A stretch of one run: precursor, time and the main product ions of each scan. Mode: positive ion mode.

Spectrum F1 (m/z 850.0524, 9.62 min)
274.9736/19
287.9987/15
296.9756/15
299.9311/13
319.9408/38
320.9184/16
339.1155/17
371.0984/12
471.9562/17
563.9920/6
590.9997/12
595.3912/14
619.3972/20
635.9803/10
675.9822/17
695.9759/17
792.7517/13
795.7113/10
808.0123/100
808.9783/34
809.0425/10
809.3204/5
809.9326/28
810.0391/16
847.7680/10

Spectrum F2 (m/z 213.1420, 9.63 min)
212.1658/16
212.2007/100
213.1116/28
213.1431/64

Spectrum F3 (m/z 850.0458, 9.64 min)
225.9941/18
231.9241/20
240.0021/18
245.9294/13
299.9229/17
355.0711/10
451.9514/15
500.9949/13
523.9586/13
563.9613/7
584.4036/13
590.3240/11
655.9607/8
664.9148/8
669.5012/30
675.9926/13
676.9855/21
683.6367/10
707.4877/13
727.5178/10
755.4980/19
804.5385/11
807.9893/100
808.1265/12
808.6348/7
809.0272/17
848.4368/20
850.0394/43

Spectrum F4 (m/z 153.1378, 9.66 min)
152.0735/17
153.1014/30
153.1359/100
153.4593/3

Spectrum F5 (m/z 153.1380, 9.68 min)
112.0568/5
153.1385/100

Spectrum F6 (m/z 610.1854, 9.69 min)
221.0867/16
222.0829/12
223.2039/11
237.1121/16
240.0967/12
266.9995/29
268.9795/20
281.0567/33
284.0352/13
285.0085/15
299.0590/27
301.0581/26
303.0127/13
344.9845/18
355.0711/90
356.0697/28
357.0493/16
384.9668/12
402.9528/12
417.0106/10
419.0163/10
439.2737/14
563.4442/14
563.4762/12
570.9505/10
579.1132/15
608.5715/10
610.1769/100

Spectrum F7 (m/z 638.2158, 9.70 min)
213.1666/26
457.3066/13
599.5194/12
636.5182/15
636.6391/18
638.2125/100

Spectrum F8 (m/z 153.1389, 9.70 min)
111.0640/12
113.0709/12
153.1364/100

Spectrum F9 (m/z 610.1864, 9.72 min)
81.0699/12
221.0833/16
239.0943/27
240.0931/16
265.0188/11
266.9980/22
268.9996/13
281.0475/24
285.0043/32
285.9997/36
287.2239/13
299.0554/22
339.0169/11
355.0679/100
356.0674/17
356.1342/12
357.0651/18
373.0756/25
400.9880/15
401.9792/14
476.4846/11
541.4539/14
549.4869/14
577.1277/19
578.1146/19
607.4672/14
607.5274/11
610.1809/97

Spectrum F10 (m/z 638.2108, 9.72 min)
141.1100/100
171.0605/58
316.9290/14
435.3560/43
619.5271/84
635.1448/77
635.3139/72

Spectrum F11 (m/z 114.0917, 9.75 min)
113.0735/22
114.0276/9
114.0915/100
114.5753/4

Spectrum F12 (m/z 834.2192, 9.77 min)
208.0315/26
223.0657/62
225.0405/20
265.0149/23
281.0469/39
282.0479/37
283.0450/32
297.0772/62
298.0504/23
299.0751/36
300.0601/21
324.9896/22
341.0157/33
343.0607/27
355.0678/100
356.0689/26
357.0652/26
371.1069/53
373.0891/45
415.0378/34
429.0880/20
447.0972/35
612.0128/35
653.3215/25
655.9959/35
805.5421/24
831.7477/25
834.2279/96

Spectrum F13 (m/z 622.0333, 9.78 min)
209.1538/5
209.9514/8
212.9197/5
249.9085/5
275.9406/4
290.9196/8
351.9592/6
413.9855/6
414.9728/5
418.1056/8
455.9982/8
475.9986/12
478.9191/5
533.3923/5
540.0041/15
558.0177/10
579.3293/5
619.4725/5
619.5464/7
620.4041/5
622.0305/100

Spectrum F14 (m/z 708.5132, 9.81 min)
327.0759/24
328.0826/4
383.1400/22
384.1416/12
439.2011/51
440.2053/11
495.2686/66
496.2737/25
551.3257/52
552.3282/15
607.3944/48
608.3932/21
609.3918/7
663.4508/89
664.4543/31
665.4536/8
706.1453/4
708.5121/100

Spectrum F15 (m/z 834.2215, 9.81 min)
167.0815/19
167.1004/19
169.0927/33
169.1403/17
170.1566/18
171.1206/15
172.1667/18
173.0682/17
174.0779/13
175.0944/21
175.1234/15
176.0803/20
207.0346/19
223.0582/23
225.0501/24
281.0549/39
284.0400/13
297.0816/13
299.0586/16
341.0191/24
355.0698/100
356.0764/27
357.0813/21
371.0983/26
429.0941/20
431.0840/17
663.4404/15
834.2096/32

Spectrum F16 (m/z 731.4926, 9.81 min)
192.0598/4
327.0737/5
383.1354/5
439.2037/5
495.2720/9
551.3264/14
608.4050/12
663.4387/6
664.4861/8
686.4359/69
687.4434/100
688.4446/21
728.4581/5
731.4919/64

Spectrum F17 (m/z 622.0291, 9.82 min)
243.9356/18
248.9205/9
251.7383/7
289.9465/18
347.1513/13
364.2803/19
455.9832/10
557.9978/4
619.5972/22
622.0335/100

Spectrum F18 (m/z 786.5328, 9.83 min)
123.0909/15
124.0870/100
125.0846/19
327.0825/6
383.1388/5
439.2056/9
495.2654/21
551.3290/18
607.3895/13
608.3992/5
663.4536/42
664.4600/19
786.5309/8

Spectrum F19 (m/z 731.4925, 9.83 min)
363.1757/4
495.2386/5
495.2802/5
497.2650/6
551.3397/7
607.3896/14
608.4005/11
663.4571/11
686.4403/79
687.2365/5
687.4432/100
688.4465/39
727.4763/10
728.4987/7
729.4754/5
731.4931/51

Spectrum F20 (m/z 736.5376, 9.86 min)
74.9636/11
101.0694/37
239.0035/72
327.0879/53
328.0721/91
383.1338/83
439.1992/42
495.2649/37
496.2596/55
498.2889/42
500.3680/22
552.3864/33
553.3386/69
607.4051/100
608.3991/27
609.3818/35
663.4571/94
664.4755/69
665.4667/69
680.4741/37
721.4012/32
733.4406/47
733.5093/92
733.6520/26
733.7812/34
733.8788/16
734.5408/18
734.7712/12

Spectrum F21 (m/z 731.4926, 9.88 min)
251.0529/7
307.1124/18
328.0851/10
439.1957/7
495.2579/14
496.2827/8
497.2630/7
551.3213/10
607.3806/9
608.3839/18
663.4639/17
685.3124/5
685.4276/17
685.4797/6
686.4438/25
687.4396/100
688.4382/22
688.5322/4
695.7287/8
728.4474/7
729.4854/7
731.4849/58

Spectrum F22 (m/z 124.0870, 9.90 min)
123.0907/11
123.9626/5
124.0343/1
124.0870/100
124.1177/3

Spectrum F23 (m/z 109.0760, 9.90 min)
109.0753/100
109.1086/4

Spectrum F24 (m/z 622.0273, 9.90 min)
169.1299/18
289.9392/9
329.9479/9
475.9978/8
507.2218/9
540.0377/14
541.9987/7
559.9987/11
619.1628/12
620.3945/9
620.4257/8
622.0253/100

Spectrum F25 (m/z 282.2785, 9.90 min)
225.1301/23
240.2719/29
282.2766/100

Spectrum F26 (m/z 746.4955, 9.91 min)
83.0638/29
87.0933/37
160.0085/18
181.1221/21
193.1100/13
224.9853/44
249.0709/19
255.9987/19
326.0749/18
327.0756/43
364.1706/17
386.1381/16
425.1490/29
426.2698/24
439.2028/53
478.2832/20
495.2694/49
496.2544/17
551.3112/17
552.3353/15
607.4208/22
608.3872/34
663.4644/100
664.4435/46
665.4426/24
677.4898/21
742.7151/17
744.7560/15

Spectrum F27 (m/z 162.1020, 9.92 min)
121.0762/31
143.9630/33
145.9815/30
162.1033/100

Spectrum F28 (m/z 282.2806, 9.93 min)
126.1283/13
128.1401/13
139.1524/18
159.0591/3
182.1096/14
217.0008/9
239.2052/10
240.2382/9
240.2674/33
263.2086/11
282.2819/100

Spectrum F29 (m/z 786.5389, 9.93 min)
123.0908/17
124.0869/100
125.0849/23
169.1259/16
283.0850/6
371.2370/12
439.2079/15
440.2042/12
443.8918/6
495.2543/15
496.2743/9
551.3349/9
608.4149/7
620.5359/11
663.4558/24
664.4561/10
688.3987/9
689.9725/7
703.4598/16
742.9752/9
766.5944/7
767.6700/15
782.7861/7
783.1544/10
783.1869/13
783.3668/12
783.6631/10
783.7232/13

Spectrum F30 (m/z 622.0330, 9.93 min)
101.0719/37
182.9677/20
206.9693/20
213.0122/15
331.1566/28
334.1729/5
385.2882/25
393.0404/25
393.9733/18
427.2565/16
457.9940/26
479.9995/33
530.3640/26
539.5375/16
539.9865/25
611.1537/20
619.2089/18
622.0324/100

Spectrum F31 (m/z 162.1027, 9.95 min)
122.0609/22
122.0944/21
162.1029/100

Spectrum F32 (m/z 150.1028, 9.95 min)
134.0672/5
150.1051/100

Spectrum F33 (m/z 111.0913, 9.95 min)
99.5136/5
111.0918/100

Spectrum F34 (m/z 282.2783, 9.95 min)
90.9766/68
111.0561/100
111.1116/25
205.1898/30
228.1432/74
240.2639/63
241.2715/55
242.2368/34
242.2883/71
257.7414/34
264.2293/50
265.1176/70

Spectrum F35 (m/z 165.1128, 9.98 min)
84.9609/11
107.0606/26
121.0689/14
124.0859/27
125.0789/9
125.9720/16
129.9635/12
148.0809/14
148.1081/12
159.9699/11
165.1114/100

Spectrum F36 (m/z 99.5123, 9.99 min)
74.9404/11
83.9966/24
87.0045/10
88.0049/100
89.0043/15
90.0063/9
97.0084/63
98.0049/26

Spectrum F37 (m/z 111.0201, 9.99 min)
78.9994/9
83.9951/2
87.0026/10
88.0036/21
89.0014/5
91.0077/9
92.0029/2
97.0091/17
98.0075/17
98.9618/2
98.9972/3
99.0174/4
100.0131/46
100.9566/3
101.0099/7
106.0155/4
109.0179/12
111.0201/100

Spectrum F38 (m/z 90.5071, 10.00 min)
78.9971/18
79.0242/9
79.9973/7
82.9945/15
83.9954/59
84.9936/10
88.0048/100
89.0020/33

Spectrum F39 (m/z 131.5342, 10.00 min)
88.9371/26
90.9047/12
90.9753/28
91.0052/55
97.9530/31
98.0015/31
98.9589/16
103.9542/46
104.0078/64
111.0189/39
111.0932/9
112.0183/54
112.0892/6
113.9702/36
113.9924/17
116.9712/26
117.9558/29
118.9599/25
121.9689/27
124.9603/19
126.9645/100
127.9534/21

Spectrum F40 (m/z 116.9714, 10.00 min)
76.9303/34
92.9507/27
93.9543/9
97.9466/23
112.9552/32
114.9587/12
116.9703/100

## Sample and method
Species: Homo sapiens
Mass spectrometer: maXis
Study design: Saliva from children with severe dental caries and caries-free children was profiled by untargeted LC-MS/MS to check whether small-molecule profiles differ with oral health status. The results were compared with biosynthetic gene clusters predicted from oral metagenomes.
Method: C18 reverse phase, ESI positive, maXis
Material: saliva
Clinical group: healthy, caries free
Dentition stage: Mixed
Extract: methanol-water (4:1)
Dataset: Children Saliva
